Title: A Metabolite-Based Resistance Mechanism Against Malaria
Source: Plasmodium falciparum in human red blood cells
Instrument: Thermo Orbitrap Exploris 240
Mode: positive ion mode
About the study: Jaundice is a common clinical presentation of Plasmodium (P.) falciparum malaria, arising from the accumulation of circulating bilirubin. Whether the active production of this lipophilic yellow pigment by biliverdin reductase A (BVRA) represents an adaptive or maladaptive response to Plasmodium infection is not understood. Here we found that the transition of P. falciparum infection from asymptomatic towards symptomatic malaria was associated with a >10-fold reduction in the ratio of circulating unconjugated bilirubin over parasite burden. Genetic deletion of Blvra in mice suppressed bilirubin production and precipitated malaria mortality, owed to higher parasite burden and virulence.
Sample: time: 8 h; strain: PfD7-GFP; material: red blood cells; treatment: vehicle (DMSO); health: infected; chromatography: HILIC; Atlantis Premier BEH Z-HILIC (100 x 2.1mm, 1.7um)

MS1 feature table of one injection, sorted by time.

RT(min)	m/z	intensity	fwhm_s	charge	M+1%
7.62	338.039	1.4e5	4	-	-
7.62	259.991	1.1e5	12	-	-
7.64	112.895	2.1e5	19	-	-
7.64	358.834	1.9e5	28	-	-
7.64	425.915	1.6e5	13	-	-
7.64	341.954	1.3e5	13	-	-
7.64	258.996	8.0e4	11	-	-
7.66	230.078	3.2e5	6	-	-
7.66	166.950	1.6e5	10	-	-
7.66	610.717	1.3e5	19	-	-
7.66	190.912	1.3e5	29	-	-
7.66	397.813	9.4e4	6	-	-
7.66	509.876	8.4e4	13	-	-
7.66	292.833	8.1e4	9	-	-
7.66	290.829	6.6e4	6	-	-
7.67	274.873	4.3e5	30	-	-
7.67	122.921	2.8e5	11	-	-
7.67	280.818	1.9e5	15	-	-
7.67	182.057	1.1e5	6	-	-
7.67	144.102	1.1e5	5	-	-
7.67	276.871	1.1e5	24	-	-
7.67	528.754	7.7e4	26	-	-
7.69	261.144	4.0e5	5	1	10
7.69	378.804	3.9e5	9	-	-
7.69	442.795	2.0e5	22	-	-
7.69	206.880	1.6e5	11	-	-
7.69	740.348	1.5e5	5	-	-
7.69	299.100	1.5e5	4	-	-
7.69	836.594	1.1e5	11	-	-
7.69	290.829	6.7e4	5	-	-
7.70	630.687	6.0e5	8	1	10
7.70	714.649	4.6e5	8	1	11
7.70	87.044	4.2e5	5	-	-
7.70	86.060	3.7e5	6	-	-
7.70	210.882	3.7e5	11	-	-
7.70	126.920	2.2e5	12	-	-
7.70	526.756	1.8e5	21	-	-
7.70	337.056	1.6e5	5	-	-
7.70	375.012	1.4e5	4	-	-
7.70	214.084	1.2e5	6	-	-
7.70	532.701	9.1e4	9	-	-
7.70	444.793	7.6e4	20	-	-
7.72	878.574	6.3e5	9	1	39
7.72	60.304	4.0e5	8	-	-
7.72	798.610	3.1e5	8	-	-
7.72	837.593	1.6e5	9	1	78
7.72	882.571	1.6e5	10	1	20
7.72	60.526	1.6e5	8	-	-
7.72	69.633	1.5e5	8	-	-
7.72	292.834	1.2e5	9	-	-
7.72	282.815	1.1e5	13	-	-
7.72	72.712	1.1e5	9	-	-
7.72	753.632	9.5e4	6	-	-
7.72	360.832	7.0e4	22	-	-
7.72	69.855	6.8e4	8	-	-
7.73	132.121	4.7e5	3	-	-
7.73	448.740	6.7e4	20	-	-
7.75	881.574	1.1e5	11	-	-
7.79	347.182	7.5e4	20	1	19
7.81	694.678	7.7e4	7	-	-
7.83	132.102	6.1e5	51	-	-
7.83	156.042	1.3e5	17	-	-
7.84	204.226	3.8e5	29	-	-
7.86	166.086	9.8e4	13	-	-
7.87	200.068	3.1e5	7	1	7
7.87	114.066	2.7e5	38	1	5
7.89	233.078	4.4e5	22	1	9
7.89	368.219	2.2e5	30	-	-
7.90	256.081	1.1e5	7	-	-
7.90	129.138	7.7e4	30	-	-
7.92	182.057	1.8e5	9	1	8
7.92	189.052	1.7e5	29	-	-
7.93	166.086	1.0e5	16	-	-
7.93	617.179	7.9e4	32	-	-
7.95	315.156	8.4e4	23	-	-
7.95	210.089	7.5e4	28	-	-
7.95	343.161	7.1e4	7	-	-
7.97	194.117	5.8e5	22	-	-
7.98	195.123	2.0e5	12	-	-
7.98	266.151	8.3e4	29	-	-
8.00	118.086	6.2e5	33	-	-
8.00	616.175	2.0e5	32	-	-
8.00	264.844	6.8e4	17	-	-
8.01	230.079	2.4e5	7	1	8
8.01	258.899	8.8e4	21	-	-
8.09	494.811	1.3e5	7	-	-
8.09	210.196	7.2e4	33	-	-
8.09	470.811	6.9e4	13	-	-
8.11	130.159	3.8e5	32	-	-
8.11	440.250	2.3e5	25	-	-
8.11	117.138	1.1e5	30	-	-
8.11	231.170	7.6e4	17	-	-
8.12	72.081	3.2e5	34	-	-
8.12	69.045	7.7e4	33	-	-
8.14	293.063	1.6e5	6	-	-
8.15	100.112	1.4e5	32	-	-
8.15	306.151	1.2e5	20	-	-
8.15	260.106	9.5e4	11	-	-
8.17	185.983	2.8e5	29	-	-
8.17	263.082	2.3e5	10	1	10
8.18	194.117	5.5e5	4	-	-
8.21	239.149	2.6e5	29	-	-
8.21	156.149	8.6e4	28	-	-
8.21	144.138	6.9e4	32	-	-
8.23	240.180	7.2e4	19	-	-
8.23	284.206	7.0e4	21	-	-
8.23	103.123	6.9e4	30	-	-
8.24	184.985	2.6e5	30	1	9
8.26	75.100	4.8e5	31	-	-
8.26	115.123	4.1e5	30	1	7
8.26	184.180	2.2e5	31	-	-
8.27	194.117	5.7e5	6	-	-
8.27	177.131	4.4e5	8	-	-
8.27	113.107	4.2e5	35	1	8
8.27	88.075	3.0e5	34	-	-
8.27	195.123	2.7e5	19	1	8
8.27	310.139	2.0e5	6	1	14
8.27	64.016	1.8e5	29	-	-
8.27	182.165	1.8e5	31	-	-
8.27	112.895	1.7e5	4	-	-
8.27	375.321	1.6e5	3	1	23
8.27	114.091	1.5e5	31	-	-
8.27	256.175	1.2e5	28	1	11
8.27	300.201	1.1e5	30	-	-
8.27	143.154	1.1e5	32	-	-
8.27	393.338	8.7e4	3	-	-
8.27	166.086	8.6e4	17	-	-
8.27	261.131	8.6e4	6	-	-
8.27	96.922	8.5e4	4	-	-
8.27	228.195	8.4e4	27	-	-
8.27	157.133	8.2e4	31	-	-
8.27	217.104	8.1e4	18	-	-
8.27	116.107	7.1e4	33	-	-
8.27	438.378	7.1e4	29	-	-
8.27	188.128	6.6e4	32	-	-
8.29	160.097	1.7e5	11	-	-
8.29	262.128	1.2e5	5	-	-
8.29	172.133	9.7e4	33	-	-
8.29	168.069	9.0e4	23	-	-
8.29	170.117	8.7e4	29	-	-
8.29	273.138	8.7e4	4	-	-
8.29	168.065	6.8e4	5	-	-
8.34	709.071	6.2e5	6	1	7
8.34	285.046	2.9e5	6	-	-
8.34	338.050	2.1e5	6	-	-
8.34	102.127	2.1e5	41	-	-
8.34	283.049	1.9e5	6	-	-
8.34	340.047	1.9e5	6	-	-
8.34	177.043	1.9e5	6	-	-
8.34	179.040	1.8e5	6	-	-
8.34	287.044	1.7e5	6	-	-
8.34	707.074	1.5e5	6	1	6
8.34	336.053	1.0e5	6	-	-
8.34	721.054	8.5e4	5	-	-
8.34	554.056	7.4e4	5	1	55
8.34	553.058	7.3e4	6	-	-
8.35	552.059	8.0e4	6	-	-
8.38	80.948	4.8e5	3	-	-
8.38	82.945	1.7e5	4	-	-
8.38	290.002	7.0e4	4	-	-
8.40	718.021	1.9e5	4	-	-
8.40	720.018	1.5e5	3	-	-
8.40	716.024	1.4e5	4	-	-
8.40	714.027	8.2e4	3	-	-
8.40	722.015	8.1e4	4	-	-
8.41	196.865	5.5e5	3	-	-
8.41	198.862	5.4e5	3	-	-
8.41	65.019	1.3e5	3	-	-
8.41	96.922	1.0e5	9	-	-
8.43	138.906	5.6e5	3	-	-
8.43	430.696	5.6e5	4	-	-
8.43	432.693	5.3e5	4	-	-
8.43	256.820	4.6e5	4	-	-
8.43	254.823	3.4e5	4	-	-
8.43	200.859	3.2e5	5	-	-
8.43	372.737	3.0e5	4	-	-
8.43	434.690	2.9e5	4	-	-
8.43	374.734	2.7e5	4	-	-
8.43	258.817	2.4e5	4	-	-
8.43	318.773	2.3e5	4	-	-
8.43	492.648	2.0e5	4	-	-
8.43	370.740	1.6e5	3	-	-
8.43	762.619	1.1e5	3	-	-
8.43	376.731	1.1e5	3	-	-
8.44	392.795	6.1e5	4	-	-
8.44	322.811	5.9e5	4	-	-
8.44	390.798	5.3e5	3	-	-
8.44	326.805	4.3e5	4	-	-
8.44	450.753	4.2e5	3	-	-
8.44	382.766	3.8e5	4	-	-
8.44	394.792	3.3e5	3	-	-
8.44	264.852	2.7e5	5	-	-
8.44	462.779	2.7e5	4	-	-
8.44	266.849	2.7e5	5	-	-
8.44	210.888	2.7e5	5	-	-
8.44	452.750	2.5e5	3	-	-
8.46	460.782	5.0e5	4	-	-
8.46	606.785	4.7e5	5	-	-
8.46	604.788	4.4e5	5	-	-
8.46	528.769	4.2e5	4	-	-
8.46	458.785	3.8e5	5	-	-
8.46	596.757	3.3e5	4	-	-
8.46	472.808	3.0e5	3	-	-
8.46	526.772	3.0e5	4	-	-
8.46	404.821	2.7e5	4	-	-
8.46	664.744	2.7e5	3	-	-
8.46	594.760	2.6e5	4	-	-
8.46	530.766	2.6e5	4	-	-
8.46	150.932	2.6e5	7	-	-
8.46	336.833	2.5e5	4	-	-
8.46	586.728	2.5e5	4	-	-
8.46	346.862	2.4e5	5	-	-
8.46	414.849	2.3e5	5	-	-
8.46	540.795	1.8e5	5	-	-
8.46	662.747	1.8e5	3	-	-
8.46	608.783	1.7e5	4	-	-
8.46	278.875	1.2e5	5	-	-
8.46	65.013	1.0e5	8	-	-
8.46	618.811	8.7e4	6	-	-
8.46	87.044	8.0e4	10	-	-
8.46	220.924	6.7e4	4	-	-
8.48	104.070	5.0e5	6	-	-
8.48	684.801	4.0e5	6	-	-
8.48	672.776	4.0e5	4	-	-
8.48	750.791	4.0e5	6	-	-
8.48	674.772	2.9e5	4	-	-
8.48	740.763	2.5e5	4	-	-
8.48	742.760	1.9e5	4	-	-
8.48	808.750	1.4e5	5	-	-
8.48	64.014	1.4e5	5	-	-
8.48	482.836	1.4e5	6	-	-
8.48	810.747	1.2e5	4	-	-
8.48	550.823	1.2e5	5	-	-
8.48	676.769	9.8e4	4	-	-
8.48	876.737	9.5e4	4	-	-
8.48	226.936	6.9e4	6	-	-
8.48	734.728	6.8e4	4	-	-
8.49	148.935	6.1e5	4	-	-
8.49	752.788	2.8e5	6	-	-
8.49	818.779	2.2e5	6	1	23
8.49	886.765	1.5e5	5	-	-
8.49	82.026	1.0e5	7	-	-
8.49	267.978	9.8e4	6	-	-
8.49	443.333	9.3e4	11	-	-
8.49	888.764	8.7e4	5	-	-
8.49	146.081	8.3e4	9	-	-
8.49	487.360	7.4e4	7	-	-
8.51	760.820	6.4e5	6	1	14
8.51	828.807	4.1e5	6	-	-
8.51	105.042	3.6e5	10	-	-
8.51	132.003	2.3e5	7	-	-
8.51	135.003	2.0e5	6	-	-
8.51	896.795	1.9e5	7	-	-
8.51	270.977	1.5e5	6	-	-
8.51	799.828	1.4e5	5	-	-
8.51	830.805	1.3e5	6	-	-
8.51	867.815	1.0e5	6	1	57
8.51	349.183	7.5e4	11	-	-
8.52	838.836	4.4e5	6	1	15
8.52	242.925	2.9e5	19	-	-
8.52	62.988	1.3e5	6	-	-
8.52	765.834	1.2e5	6	-	-
8.52	731.841	1.1e5	4	-	-
8.52	833.822	9.3e4	6	1	54
8.52	862.801	8.7e4	6	-	-
8.52	70.542	6.6e4	6	-	-
8.54	349.891	1.2e5	6	-	-
8.54	331.208	1.1e5	13	-	-
8.54	872.830	7.7e4	4	-	-
8.54	804.842	7.3e4	5	-	-
8.54	399.307	7.2e4	12	-	-
8.55	204.226	1.9e5	17	-	-
8.55	417.879	1.0e5	13	-	-
8.55	485.866	7.7e4	5	-	-
8.55	429.318	7.1e4	12	-	-
8.57	261.130	4.5e5	18	1	11
8.57	305.156	1.5e5	16	-	-
8.58	82.945	4.6e5	5	-	-
8.58	217.104	4.5e5	16	1	11
8.58	320.132	2.4e5	7	1	13
8.58	250.177	1.1e5	11	-	-
8.58	273.167	9.8e4	16	-	-
8.60	132.102	4.6e5	22	-	-
8.60	299.182	8.8e4	15	-	-
8.60	215.125	8.4e4	14	-	-
8.60	139.048	7.0e4	10	-	-
8.61	173.078	2.8e5	13	-	-
8.61	250.041	2.1e5	6	1	8
8.61	446.887	8.2e4	18	-	-
8.61	176.128	7.7e4	29	-	-
8.63	144.102	3.9e5	7	1	9
8.63	182.090	7.0e4	21	-	-
8.64	194.117	5.0e5	61	-	-
8.66	232.896	9.9e4	17	-	-
8.66	310.912	7.9e4	19	-	-
8.68	378.899	9.9e4	20	-	-
8.69	182.165	1.8e5	18	-	-
8.69	100.112	1.5e5	25	-	-
8.71	305.148	3.7e5	9	1	13
8.71	97.076	7.9e4	60	-	-
8.71	494.810	7.9e4	5	-	-
8.72	112.095	1.1e5	62	-	-
8.72	283.126	1.1e5	6	-	-
8.75	115.123	4.8e5	21	1	8
8.75	130.159	3.6e5	21	-	-
8.75	139.123	3.5e5	54	-	-
8.78	113.107	4.4e5	22	-	-
8.78	72.081	2.9e5	18	-	-
8.78	117.138	1.1e5	59	-	-
8.80	187.107	6.0e5	6	1	8
8.80	343.197	8.7e4	11	-	-
8.80	339.200	7.4e4	8	-	-
8.81	245.106	2.7e5	10	1	10
8.81	230.095	2.4e5	8	1	13
8.81	195.122	2.3e5	27	-	-
8.81	274.085	9.3e4	11	-	-
8.81	355.174	7.8e4	7	-	-
8.81	317.145	6.8e4	7	-	-
8.83	90.055	1.9e5	117	-	-
8.85	118.086	4.8e5	19	-	-
8.86	72.081	2.8e5	9	-	-
8.86	133.073	1.3e5	4	-	-
8.86	267.088	7.7e4	7	-	-
8.86	253.121	7.2e4	10	-	-
8.86	283.062	7.1e4	7	-	-
8.89	278.123	1.2e5	15	-	-
8.89	494.811	1.2e5	9	-	-
8.89	86.060	9.7e4	12	-	-
8.91	176.029	1.9e5	12	-	-
8.91	312.015	6.6e4	14	-	-
8.92	247.128	1.4e5	6	-	-
8.94	114.066	3.6e5	4	-	-
8.94	509.246	3.3e5	11	-	-
8.94	129.102	1.5e5	38	1	13
8.95	406.131	2.7e5	7	1	22
8.95	422.105	1.7e5	8	1	22
8.95	378.177	1.5e5	13	-	-
8.95	167.154	1.5e5	51	-	-
8.95	537.200	7.0e4	7	-	-
8.97	247.140	2.2e5	11	1	14
8.97	400.159	1.2e5	13	1	14
8.97	384.149	1.1e5	12	-	-
8.98	244.028	1.1e5	12	-	-
9.00	133.073	5.3e5	11	1	6
9.00	130.159	3.4e5	19	-	-
9.00	295.128	1.1e5	7	-	-
9.00	454.153	8.3e4	11	-	-
9.02	185.983	3.0e5	54	1	7
9.02	547.266	2.7e5	9	1	17
9.02	192.014	2.6e5	12	-	-
9.02	616.175	1.8e5	63	-	-
9.02	569.248	1.7e5	9	-	-
9.02	460.161	1.7e5	9	-	-
9.02	432.171	1.5e5	8	-	-
9.02	323.083	1.4e5	11	-	-
9.02	531.229	8.6e4	12	-	-
9.02	342.045	7.8e4	6	-	-
9.02	482.404	6.9e4	59	-	-
9.03	307.109	5.8e5	10	1	7
9.03	438.179	5.6e5	10	1	12
9.03	136.048	5.6e5	5	1	6
9.03	329.091	2.0e5	11	1	9
9.03	264.143	1.5e5	8	-	-
9.05	152.022	2.1e5	14	-	-
9.05	249.155	1.5e5	11	-	-
9.05	356.196	1.4e5	8	-	-
9.05	300.201	1.1e5	59	-	-
9.05	132.083	7.6e4	10	-	-
9.06	114.066	4.9e5	30	-	-
9.06	94.062	2.7e5	10	-	-
9.06	225.126	1.1e5	53	-	-
9.08	88.075	2.5e5	31	-	-
9.08	172.030	2.4e5	5	-	-
9.08	134.018	9.5e4	10	-	-
9.09	247.108	5.4e5	14	1	8
9.09	118.086	4.8e5	43	-	-
9.09	162.112	1.5e5	28	-	-
9.11	146.165	3.3e5	11	-	-
9.11	368.219	1.7e5	14	1	17
9.12	132.102	4.2e5	29	-	-
9.12	317.145	8.4e4	7	-	-
9.16	122.081	1.5e5	10	-	-
9.16	355.173	7.4e4	11	-	-
9.17	72.081	2.9e5	34	-	-
9.17	126.022	1.5e5	8	-	-
9.17	169.985	7.0e4	9	-	-
9.19	339.200	8.5e4	9	1	13
9.20	124.079	4.1e5	9	-	-
9.20	74.060	2.2e5	15	-	-
9.20	494.811	1.1e5	6	-	-
9.20	287.080	6.7e4	58	-	-
9.22	217.129	1.6e5	10	1	9
9.22	102.055	1.6e5	9	-	-
9.22	156.149	9.7e4	60	-	-
9.22	145.170	6.6e4	61	-	-
9.23	129.066	4.6e5	10	-	-
9.23	164.029	3.1e5	12	-	-
9.23	180.003	1.7e5	12	-	-
9.23	168.042	8.1e4	12	-	-
9.23	305.069	7.7e4	9	-	-
